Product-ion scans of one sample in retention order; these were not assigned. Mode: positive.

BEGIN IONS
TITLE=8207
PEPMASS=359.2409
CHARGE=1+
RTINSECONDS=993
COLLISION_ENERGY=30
359.2389 999
283.7100 106
268.8526 94
235.1722 90
END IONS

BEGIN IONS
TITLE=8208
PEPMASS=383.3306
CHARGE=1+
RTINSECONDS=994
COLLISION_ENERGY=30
383.3320 999
118.0875 105
102.9083 88
96.1182 106
92.1056 104
81.0708 160
END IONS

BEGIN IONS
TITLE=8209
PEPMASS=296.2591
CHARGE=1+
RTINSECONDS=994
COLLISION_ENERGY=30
256.2640 999
254.2849 577
121.1016 754
111.1172 662
109.0824 462
95.0862 674
85.1019 559
83.0861 910
81.0705 897
71.0866 871
69.0707 849
67.0548 822
57.0707 531
52.8932 480
END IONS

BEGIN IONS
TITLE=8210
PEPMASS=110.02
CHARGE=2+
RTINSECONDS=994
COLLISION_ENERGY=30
131.9748 175
113.9643 207
98.5128 136
96.0101 283
87.5059 44
87.0048 999
86.5063 38
70.0660 30
END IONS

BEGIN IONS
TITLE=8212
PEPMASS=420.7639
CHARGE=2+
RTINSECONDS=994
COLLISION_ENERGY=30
651.0540 61
507.3608 102
506.3600 899
502.3301 96
447.2900 74
351.1620 68
336.9932 74
336.1693 266
335.1671 999
334.1745 56
333.1512 131
309.9041 56
273.7533 63
232.0890 55
163.0156 81
139.2466 52
125.0007 76
86.0970 708
74.6892 55
71.0863 136
71.0391 57
67.7704 50
END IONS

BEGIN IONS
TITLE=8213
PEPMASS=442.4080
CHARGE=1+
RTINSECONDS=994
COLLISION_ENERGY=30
425.4008 174
424.3983 999
373.7684 22
335.1679 49
176.1466 407
158.1364 241
93.0373 23
92.0992 64
86.0971 47
END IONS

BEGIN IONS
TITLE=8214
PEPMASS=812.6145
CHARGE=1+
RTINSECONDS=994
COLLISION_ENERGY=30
185.0772 35
184.0735 999
146.9819 31
125.0004 28
86.0971 99
60.0818 22
END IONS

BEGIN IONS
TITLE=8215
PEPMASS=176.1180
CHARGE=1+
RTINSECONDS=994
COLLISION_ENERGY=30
176.1189 449
130.0657 97
130.0325 56
118.0867 999
88.0223 204
END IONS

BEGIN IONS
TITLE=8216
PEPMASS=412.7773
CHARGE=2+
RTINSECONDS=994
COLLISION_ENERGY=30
791.4138 163
537.8145 213
506.3598 635
453.9399 164
438.6507 174
361.0959 165
347.7089 180
338.2059 230
337.2050 999
319.1932 323
197.1642 162
174.5137 178
145.6650 161
99.8700 154
97.0401 181
86.0971 220
77.4303 155
END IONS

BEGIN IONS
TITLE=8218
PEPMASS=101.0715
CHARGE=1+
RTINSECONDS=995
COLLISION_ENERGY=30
60.0453 999
59.0613 410
END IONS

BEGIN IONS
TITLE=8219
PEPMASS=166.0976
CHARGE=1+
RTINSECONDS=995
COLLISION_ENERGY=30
166.0977 304
149.0915 21
149.0710 33
148.0868 215
125.0908 53
125.0827 175
125.0711 92
124.0871 999
107.0608 141
84.9605 37
83.0609 39
END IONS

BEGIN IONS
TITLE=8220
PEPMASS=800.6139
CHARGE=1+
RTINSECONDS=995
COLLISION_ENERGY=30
185.0762 28
184.0733 999
125.0001 27
86.0972 81
END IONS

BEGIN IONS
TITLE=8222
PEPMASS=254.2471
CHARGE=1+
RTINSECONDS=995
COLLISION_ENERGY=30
254.2470 999
109.0628 747
83.0865 836
74.9251 541
71.0861 570
69.0706 632
END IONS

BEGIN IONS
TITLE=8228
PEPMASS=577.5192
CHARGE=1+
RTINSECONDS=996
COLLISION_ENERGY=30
155.0189 195
111.1175 221
109.1021 325
97.1017 682
95.0861 999
85.1018 555
83.0863 412
81.0705 645
71.0861 830
69.0708 658
67.0550 360
57.0707 931
END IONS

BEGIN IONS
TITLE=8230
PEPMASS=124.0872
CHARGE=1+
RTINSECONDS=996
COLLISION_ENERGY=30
124.0874 999
107.0615 16
84.0565 5
84.0452 34
83.0612 52
END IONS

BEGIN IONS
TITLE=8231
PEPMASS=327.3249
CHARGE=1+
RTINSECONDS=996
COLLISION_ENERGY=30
227.7482 161
145.1232 229
71.0865 702
57.0708 999
END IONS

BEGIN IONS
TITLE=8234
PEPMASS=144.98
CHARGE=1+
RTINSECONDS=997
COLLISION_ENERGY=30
144.9829 131
121.9667 999
103.9563 27
62.9300 190
59.0614 45
END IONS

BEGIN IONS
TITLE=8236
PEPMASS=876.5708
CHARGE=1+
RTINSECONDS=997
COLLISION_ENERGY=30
749.5063 48
626.5170 86
625.5189 493
604.5356 33
603.5327 197
465.2417 26
184.9048 21
146.9821 999
95.0862 24
93.0699 22
86.0972 271
71.0861 23
END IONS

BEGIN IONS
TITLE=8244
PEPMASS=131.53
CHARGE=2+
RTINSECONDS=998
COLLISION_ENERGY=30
133.9752 86
116.9725 45
115.9647 94
113.9642 120
111.0209 96
110.0203 48
109.5156 61
108.5178 221
106.0152 81
100.5106 135
99.5127 428
98.5127 291
98.0078 234
97.0101 725
96.0101 219
90.9773 44
89.0026 127
88.0049 462
87.5061 81
87.0047 999
78.9996 39
77.9992 42
END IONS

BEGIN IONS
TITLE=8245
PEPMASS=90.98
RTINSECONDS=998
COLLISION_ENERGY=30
72.0816 999
53.1009 686
END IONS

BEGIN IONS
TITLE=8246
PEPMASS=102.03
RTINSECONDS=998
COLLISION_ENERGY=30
61.0486 56
61.0403 25
60.0452 999
59.0613 343
END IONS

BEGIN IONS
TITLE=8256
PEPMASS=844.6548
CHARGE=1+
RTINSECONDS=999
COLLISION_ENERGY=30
185.0762 23
184.0735 999
86.0971 43
END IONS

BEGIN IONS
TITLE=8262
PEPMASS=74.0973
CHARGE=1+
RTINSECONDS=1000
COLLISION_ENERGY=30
74.0972 999
60.6524 13
57.0709 27
57.0345 129
56.0505 294
50.0000 14
END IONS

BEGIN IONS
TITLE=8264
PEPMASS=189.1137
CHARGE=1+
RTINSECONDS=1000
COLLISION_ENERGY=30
189.1136 999
172.0877 140
149.0237 158
148.0872 685
107.0613 351
106.9047 111
END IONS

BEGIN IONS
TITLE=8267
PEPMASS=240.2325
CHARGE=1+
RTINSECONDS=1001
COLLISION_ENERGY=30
240.2317 947
171.9977 579
158.0783 508
153.9459 500
125.1328 531
114.0303 518
88.0763 563
83.0859 999
71.0553 608
69.0704 889
END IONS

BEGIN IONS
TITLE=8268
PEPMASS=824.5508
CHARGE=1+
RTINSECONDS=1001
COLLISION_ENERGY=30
604.6463 76
280.2599 94
184.0733 999
162.9552 430
146.9817 430
146.0128 80
86.0969 575
END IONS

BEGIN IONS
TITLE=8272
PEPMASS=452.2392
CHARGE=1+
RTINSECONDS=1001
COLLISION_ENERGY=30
452.2404 730
305.1254 83
197.8000 73
183.8322 60
119.0897 82
116.0532 117
114.0743 71
105.0740 438
100.0585 235
97.1020 72
93.0375 999
91.0582 991
79.0218 356
77.0426 949
75.0269 346
73.0478 122
61.0114 75
59.0321 81
END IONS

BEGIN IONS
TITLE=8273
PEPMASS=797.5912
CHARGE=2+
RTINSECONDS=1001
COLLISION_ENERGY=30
749.5125 38
626.5244 43
625.5167 114
603.5404 40
185.0774 46
184.0738 999
146.9821 175
125.0004 52
END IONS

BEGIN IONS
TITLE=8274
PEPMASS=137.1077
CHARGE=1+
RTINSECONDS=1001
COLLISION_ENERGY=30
137.1079 999
118.9451 33
101.0256 32
97.0765 61
96.0816 53
96.0450 61
95.0683 32
92.0995 76
79.0548 39
75.8922 35
END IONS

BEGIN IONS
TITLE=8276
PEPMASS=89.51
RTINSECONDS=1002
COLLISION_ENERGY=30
72.0817 999
72.0451 199
END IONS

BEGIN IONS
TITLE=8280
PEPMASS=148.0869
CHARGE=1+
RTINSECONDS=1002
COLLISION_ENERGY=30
148.0865 467
124.9683 85
123.9646 999
102.0554 26
84.0450 82
64.9281 200
END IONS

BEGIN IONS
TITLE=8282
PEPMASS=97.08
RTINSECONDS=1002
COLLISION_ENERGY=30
97.0766 999
57.0536 29
57.0455 34
56.0504 895
END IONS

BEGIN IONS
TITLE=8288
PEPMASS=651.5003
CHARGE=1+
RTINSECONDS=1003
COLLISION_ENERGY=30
397.2733 328
327.1967 999
243.8792 170
83.0587 158
59.0610 161
END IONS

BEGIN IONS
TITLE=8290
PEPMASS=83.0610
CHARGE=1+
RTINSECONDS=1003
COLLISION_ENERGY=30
83.0609 999
54.8060 542
END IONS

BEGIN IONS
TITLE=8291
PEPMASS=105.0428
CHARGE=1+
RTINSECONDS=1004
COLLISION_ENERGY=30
92.9628 34
64.0166 999
60.0818 147
58.0660 61
END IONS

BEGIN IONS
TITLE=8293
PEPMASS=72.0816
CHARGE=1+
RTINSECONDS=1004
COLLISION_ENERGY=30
72.0816 999
56.0504 168
55.0552 15
END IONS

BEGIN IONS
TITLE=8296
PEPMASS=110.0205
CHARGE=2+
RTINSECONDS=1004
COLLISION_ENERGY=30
131.9743 180
113.9640 216
98.5125 180
96.0099 315
87.5057 70
87.0046 999
86.5063 24
77.9993 23
72.9377 37
END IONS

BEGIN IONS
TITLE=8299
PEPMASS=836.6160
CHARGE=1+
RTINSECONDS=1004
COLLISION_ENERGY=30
653.5532 43
652.6000 49
631.5670 75
229.9728 40
184.0729 999
146.9818 701
111.1175 42
109.1021 49
95.0856 65
86.0968 319
85.1019 48
83.0863 67
81.0706 95
71.0864 47
END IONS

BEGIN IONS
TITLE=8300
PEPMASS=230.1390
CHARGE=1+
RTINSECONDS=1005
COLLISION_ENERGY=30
230.1405 999
183.3950 107
89.6502 104
51.5565 105
END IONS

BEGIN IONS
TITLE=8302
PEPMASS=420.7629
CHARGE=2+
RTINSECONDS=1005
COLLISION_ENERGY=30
534.5413 52
507.3659 184
506.3609 732
447.2863 90
376.1974 55
366.7525 57
336.1714 208
335.1671 999
333.1494 97
194.1639 48
163.0161 94
162.9064 56
148.1771 57
117.1193 49
86.0974 571
71.7257 45
END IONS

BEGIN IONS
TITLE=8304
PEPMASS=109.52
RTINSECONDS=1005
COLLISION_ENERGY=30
96.0102 269
87.0049 999
86.0071 37
77.9994 43
69.0457 31
END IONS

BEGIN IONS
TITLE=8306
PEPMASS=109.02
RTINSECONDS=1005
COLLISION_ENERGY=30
96.0101 210
87.0048 999
86.0071 96
77.9994 45
END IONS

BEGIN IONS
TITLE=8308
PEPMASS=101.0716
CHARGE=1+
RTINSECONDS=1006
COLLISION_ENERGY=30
60.0453 999
59.0615 214
END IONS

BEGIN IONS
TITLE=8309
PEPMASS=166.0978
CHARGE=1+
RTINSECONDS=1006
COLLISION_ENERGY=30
166.0981 347
149.0811 28
149.0712 34
148.0872 256
125.0907 54
125.0826 224
125.0713 107
124.0875 999
107.0611 204
84.9605 55
83.0611 42
59.0613 21
END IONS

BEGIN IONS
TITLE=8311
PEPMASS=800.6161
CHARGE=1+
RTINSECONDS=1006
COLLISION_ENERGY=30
185.0775 40
184.0738 999
124.9999 20
86.0973 82
END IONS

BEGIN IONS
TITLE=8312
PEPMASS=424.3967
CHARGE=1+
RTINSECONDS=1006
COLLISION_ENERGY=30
424.3995 999
285.8847 45
240.6996 38
225.3100 43
218.9792 48
149.2625 38
129.5288 34
124.5121 41
90.4564 38
61.6908 37
55.2582 36
END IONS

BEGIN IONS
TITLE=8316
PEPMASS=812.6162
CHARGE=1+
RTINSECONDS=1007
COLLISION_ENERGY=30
185.0779 30
184.0739 999
146.9823 31
125.0004 22
86.0972 94
END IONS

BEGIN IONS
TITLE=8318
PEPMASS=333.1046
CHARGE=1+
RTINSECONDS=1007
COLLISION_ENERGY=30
333.1038 999
266.2643 47
91.0549 60
END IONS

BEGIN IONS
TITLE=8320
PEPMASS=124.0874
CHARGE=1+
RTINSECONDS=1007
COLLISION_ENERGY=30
124.0874 999
107.0611 16
84.0566 11
84.0454 33
83.0612 59
END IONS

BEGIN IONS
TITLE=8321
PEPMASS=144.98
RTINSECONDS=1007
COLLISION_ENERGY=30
144.9830 162
121.9668 999
103.9563 39
64.0168 25
62.9301 186
59.0614 53
END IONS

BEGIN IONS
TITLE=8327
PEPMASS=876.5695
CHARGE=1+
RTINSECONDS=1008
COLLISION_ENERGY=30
749.5139 34
626.5226 99
625.5162 523
603.5340 298
589.4957 23
576.9123 22
471.7054 25
465.2366 30
392.9910 23
146.9821 999
86.0971 324
81.0705 31
END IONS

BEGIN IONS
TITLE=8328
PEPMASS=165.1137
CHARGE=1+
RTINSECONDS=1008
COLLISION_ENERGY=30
165.1139 273
149.0912 32
149.0810 22
149.0712 23
148.0871 446
125.0824 140
125.0712 107
124.0874 999
123.0918 35
107.0609 309
83.0609 78
END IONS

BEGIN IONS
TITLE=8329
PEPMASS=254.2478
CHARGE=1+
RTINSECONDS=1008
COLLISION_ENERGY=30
254.2483 999
212.2356 500
174.1680 513
134.1526 441
111.8424 502
83.0865 759
69.0708 911
67.9550 568
57.0708 640
END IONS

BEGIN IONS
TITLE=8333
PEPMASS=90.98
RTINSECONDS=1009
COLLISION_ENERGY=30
72.0818 999
69.0140 252
51.3360 273
END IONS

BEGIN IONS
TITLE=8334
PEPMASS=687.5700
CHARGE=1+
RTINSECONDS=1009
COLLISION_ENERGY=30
650.5099 37
538.3950 37
525.0886 38
465.2191 35
201.9964 34
82.0410 34
59.0614 999
END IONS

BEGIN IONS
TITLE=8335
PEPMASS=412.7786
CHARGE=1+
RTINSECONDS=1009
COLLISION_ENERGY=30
337.2062 999
148.8454 219
123.8369 233
98.9500 193
86.9804 175
86.0973 461
END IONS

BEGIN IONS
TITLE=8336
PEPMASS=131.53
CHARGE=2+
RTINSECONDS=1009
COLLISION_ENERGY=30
133.9753 62
115.9649 55
113.9645 127
112.0186 49
111.0212 107
110.0207 65
109.5157 68
108.5181 191
106.0157 59
100.5108 92
99.5130 391
99.0142 51
98.5130 363
98.0080 171
97.0104 558
96.0103 225
90.9777 75
89.0029 85
88.0051 359
87.5066 96
87.0050 999
77.9994 47
END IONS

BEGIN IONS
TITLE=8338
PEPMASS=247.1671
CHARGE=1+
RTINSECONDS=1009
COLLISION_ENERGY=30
189.1131 20
165.1140 37
148.0873 38
125.0914 57
124.0875 999
END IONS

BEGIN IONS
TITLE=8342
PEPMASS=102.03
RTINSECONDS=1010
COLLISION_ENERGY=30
61.0488 47
61.0404 22
60.0454 999
59.0615 203
END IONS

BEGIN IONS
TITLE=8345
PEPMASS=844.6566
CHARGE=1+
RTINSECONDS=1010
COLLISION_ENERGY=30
184.0739 999
86.0973 45
END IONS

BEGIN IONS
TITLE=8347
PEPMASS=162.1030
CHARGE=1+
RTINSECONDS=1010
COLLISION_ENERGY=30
148.0873 999
147.0915 42
124.0876 462
123.0920 88
122.0723 25
107.0609 712
95.0609 28
83.0612 138
82.0660 23
72.9474 23
59.0613 29
END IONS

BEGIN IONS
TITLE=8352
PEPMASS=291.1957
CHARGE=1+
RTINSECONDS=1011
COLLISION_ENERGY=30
179.0708 55
161.0604 999
125.0715 27
71.0862 95
57.0708 49
END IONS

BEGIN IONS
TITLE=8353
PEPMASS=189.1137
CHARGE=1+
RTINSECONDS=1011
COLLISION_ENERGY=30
189.1146 999
172.0869 177
148.0872 359
123.9649 120
112.0964 74
110.0725 67
107.0610 153
58.0768 79
END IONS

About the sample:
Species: Zea mays
Mass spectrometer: Thermo Q Exactive Orbitrap
Material: Maize kernel
Method: positive mode
Time: 16 days after pollination
Treatment: control temperature (normal day / normal night)
Run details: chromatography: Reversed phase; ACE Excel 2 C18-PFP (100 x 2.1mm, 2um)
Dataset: 2014 Biotron Experiment Metabolites
